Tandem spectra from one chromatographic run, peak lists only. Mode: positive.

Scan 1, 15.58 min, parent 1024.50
248.1243 392
398.2040 423
416.2136 999
702.3460 632
1004.9990 521
1007.5432 443
1009.5685 525
1010.4645 610
1011.6049 396
1011.9250 394
1015.4027 395
1015.5298 426
1016.3739 476
1016.9547 447
1017.4886 576
1018.1219 462
1018.5212 427
1019.2890 394
1019.7872 544
1020.4474 544
1021.5020 395
1022.8921 415

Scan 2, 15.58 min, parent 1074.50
248.1237 405
288.1520 366
416.2097 999
417.2149 368
702.3423 571
1033.5748 393
1043.9974 411
1051.8342 487
1057.4017 378
1058.0520 360
1058.5087 530
1060.7189 376
1061.3785 452
1061.6985 414
1062.5521 528
1065.2875 435
1066.9607 569
1068.5988 475
1069.9927 378
1070.4406 514
1071.0157 497

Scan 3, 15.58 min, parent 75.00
52.0322 33
53.0033 133
53.0387 68
58.0376 27
59.0498 999
60.0489 102
60.0822 27
61.0310 106
65.0390 27
69.0441 194
70.0648 57
71.0490 38
72.0458 29

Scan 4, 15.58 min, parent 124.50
55.0528 48
58.0646 455
59.0492 316
59.0712 130
65.0374 133
70.0637 57
72.0797 115
73.0648 140
77.0374 52
81.0672 53
91.0521 109
93.0513 56
96.0293 57
101.0621 49
105.0686 53
107.0764 70
108.0823 41
114.0771 76
117.0934 72
118.0850 999
121.0294 212
122.0978 173

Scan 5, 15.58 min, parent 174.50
73.0637 244
84.9573 222
93.0660 276
95.0871 161
96.9550 224
107.0477 243
117.0633 295
121.0265 210
133.0619 388
135.0420 369
135.1042 170
143.0779 198
149.0253 604
151.1098 171
152.0622 235
153.0732 195
158.1532 999
159.0629 200
162.1119 177
163.0395 210
169.0819 181
172.1049 215

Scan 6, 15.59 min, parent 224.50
69.0704 164
73.0646 193
77.0384 237
93.0715 260
112.8974 161
129.0705 191
141.0018 253
149.0248 946
159.0660 486
165.0574 274
173.0886 167
177.0555 169
195.1377 177
205.1594 999
207.1597 165
208.1349 165
214.0903 167
214.2547 794
215.2604 204
219.1753 266
220.1797 249
222.1152 268

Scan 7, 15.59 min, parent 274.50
57.0708 38
112.8975 27
121.0307 34
144.1757 31
149.0243 999
150.0277 151
201.0477 39
205.0882 54
239.1484 22
256.3005 466
257.3050 78
258.3101 34
266.1527 23
270.2827 37
271.1936 23

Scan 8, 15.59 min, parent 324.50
59.0502 392
98.9841 122
112.8968 114
114.8942 123
115.1121 191
121.1037 114
133.0977 112
173.1559 379
233.0364 118
279.2357 266
280.2380 99
295.2291 113
305.2125 107
307.2504 999
308.2539 241
309.2542 107
310.2333 107
312.3271 516
313.3345 159
314.3441 349
317.1127 187
322.3111 112

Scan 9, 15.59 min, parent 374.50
85.0277 214
105.0690 59
149.0225 73
197.1899 40
209.1283 35
264.2680 37
268.2635 95
275.1747 33
292.1997 44
293.1858 57
299.2203 151
300.2185 32
302.1849 106
309.2554 38
353.2028 82
355.2613 39
357.1729 35
358.2937 999
359.2971 360
360.3019 62
370.2971 51
371.3195 34

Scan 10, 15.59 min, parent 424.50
167.0721 71
257.0731 82
373.2759 26
376.2596 55
377.2725 22
391.2825 33
409.1674 54
413.2664 47
414.2163 238
415.2266 90
416.2174 45
416.3154 95
417.2644 999
418.2693 392
419.2724 64
421.3194 30

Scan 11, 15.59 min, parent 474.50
184.0747 192
221.0854 156
341.0163 348
429.0886 193
429.3000 999
430.0858 161
430.3047 355
445.1163 498
447.3033 194
451.1697 252
453.2074 167
454.2809 187
455.2168 854
456.2230 292
465.3141 172
467.1328 735
467.3025 159
468.1445 263
468.3044 293
469.1559 162
469.2932 226
471.2908 243

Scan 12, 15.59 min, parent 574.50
357.2789 516
363.3033 999
365.3052 748
401.3231 828
454.2781 581
525.3365 537
530.3318 509
553.2607 901
555.2540 694
556.4150 872
559.3622 645
561.3149 558
563.3195 947
564.2983 526
564.3572 825
565.3816 877
566.3934 613
567.1605 791
568.1683 509
569.2092 545
571.3132 845
572.3434 580

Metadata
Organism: Homo sapiens
Acquired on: TripleTOF 5600+
Material: serum
Method: SWATH positive mode
Clinical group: NASH without carcinoma
Data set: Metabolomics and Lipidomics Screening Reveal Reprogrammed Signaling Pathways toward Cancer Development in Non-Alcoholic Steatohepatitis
